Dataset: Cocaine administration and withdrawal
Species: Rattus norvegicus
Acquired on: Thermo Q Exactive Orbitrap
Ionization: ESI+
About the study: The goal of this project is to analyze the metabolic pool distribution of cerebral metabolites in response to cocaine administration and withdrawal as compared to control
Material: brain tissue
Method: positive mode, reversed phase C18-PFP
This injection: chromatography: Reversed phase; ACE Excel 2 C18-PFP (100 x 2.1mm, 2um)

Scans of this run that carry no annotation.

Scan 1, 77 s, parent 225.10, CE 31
#m/z  Abund
208.08  100

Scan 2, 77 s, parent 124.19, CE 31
#m/z  Abund
107.04  100

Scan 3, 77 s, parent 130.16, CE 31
#m/z  Abund
84.06  100
102.11  3
85.18  3

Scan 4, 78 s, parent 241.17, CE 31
#m/z  Abund
196.10  100
128.18  32
84.10  23
144.13  16
197.13  12
241.16  7
213.22  5
168.13  4
98.20  3
223.06  3
224.14  3
222.08  2

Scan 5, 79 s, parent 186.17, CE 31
#m/z  Abund
169.05  100
140.16  18

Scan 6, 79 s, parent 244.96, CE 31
#m/z  Abund
113.08  100

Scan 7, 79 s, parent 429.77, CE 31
#m/z  Abund
341.20  100
413.17  76
186.27  75
342.25  39
412.33  28
223.13  15
411.14  11
185.67  11
371.48  10
400.99  10
421.48  9
322.11  9
169.10  8
368.04  8
358.59  8
370.15  8
387.22  8
277.95  8
405.67  7
345.06  6
324.44  6
399.57  6

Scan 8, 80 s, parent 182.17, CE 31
#m/z  Abund
165.05  100
136.09  17

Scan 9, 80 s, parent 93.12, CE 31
#m/z  Abund
75.04  100
57.18  11

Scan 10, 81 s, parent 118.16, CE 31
#m/z  Abund
100.13  100
72.13  17
76.10  3

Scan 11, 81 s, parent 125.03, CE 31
#m/z  Abund
107.17  100
97.10  31
69.15  21
82.09  18
81.17  16
106.03  12
108.11  12
96.21  11
125.17  8
79.19  7
83.12  6
98.03  6
67.14  5
68.24  4
84.19  3
95.11  3
93.12  3
80.27  3
57.17  2

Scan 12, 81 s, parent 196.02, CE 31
#m/z  Abund
177.98  100
196.05  28
179.08  6
164.02  4

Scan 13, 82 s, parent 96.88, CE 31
#m/z  Abund
79.14  100
69.11  88
55.18  39
67.08  16
68.24  10
97.19  6

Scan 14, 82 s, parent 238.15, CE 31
#m/z  Abund
220.10  100
194.12  24
192.15  10
221.11  10
178.10  4
195.14  2
202.09  2
193.35  2

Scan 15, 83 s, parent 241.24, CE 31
#m/z  Abund
196.11  100
128.13  29
84.20  20
144.14  16
222.05  14
197.13  10
213.11  7
241.29  5
223.13  4
168.11  3
98.19  3
220.07  3
194.11  3
85.19  3
158.05  2
126.16  2

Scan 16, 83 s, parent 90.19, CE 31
#m/z  Abund
72.07  100
62.02  65
61.15  19
73.14  8
90.20  3

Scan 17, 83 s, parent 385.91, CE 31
#m/z  Abund
250.19  100
134.16  5

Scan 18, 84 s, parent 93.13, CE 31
#m/z  Abund
75.07  100
57.07  11

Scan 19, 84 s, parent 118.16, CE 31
#m/z  Abund
72.14  100
100.11  18

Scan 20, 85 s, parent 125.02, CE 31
#m/z  Abund
107.12  100
97.08  34
69.18  25
81.20  21
108.14  17
82.16  15
96.29  15
125.13  13
106.13  10
83.14  9
79.16  8
68.21  7
57.12  4
98.20  3
95.06  3
67.25  2
80.11  2

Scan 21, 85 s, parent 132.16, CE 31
#m/z  Abund
86.23  100

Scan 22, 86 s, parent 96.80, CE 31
#m/z  Abund
69.15  100
79.11  32

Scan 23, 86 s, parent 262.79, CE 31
#m/z  Abund
132.07  100
230.89  37
187.06  15
173.03  13
245.08  7
217.18  5
86.24  5
213.16  3
248.85  3
216.55  3

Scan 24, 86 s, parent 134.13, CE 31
#m/z  Abund
87.15  100
86.16  38
88.12  6

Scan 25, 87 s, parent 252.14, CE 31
#m/z  Abund
234.06  100
206.09  62
136.08  38
162.07  34
192.07  15
235.13  12
188.08  7
207.12  6
163.22  3
137.17  3

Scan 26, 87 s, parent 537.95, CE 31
#m/z  Abund
244.95  100
406.83  41
529.07  11
406.09  7

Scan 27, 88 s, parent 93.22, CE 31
#m/z  Abund
75.26  100
93.27  34

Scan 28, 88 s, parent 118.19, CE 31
#m/z  Abund
72.10  100
100.12  7

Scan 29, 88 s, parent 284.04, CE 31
#m/z  Abund
152.12  100

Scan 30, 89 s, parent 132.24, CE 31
#m/z  Abund
86.11  100
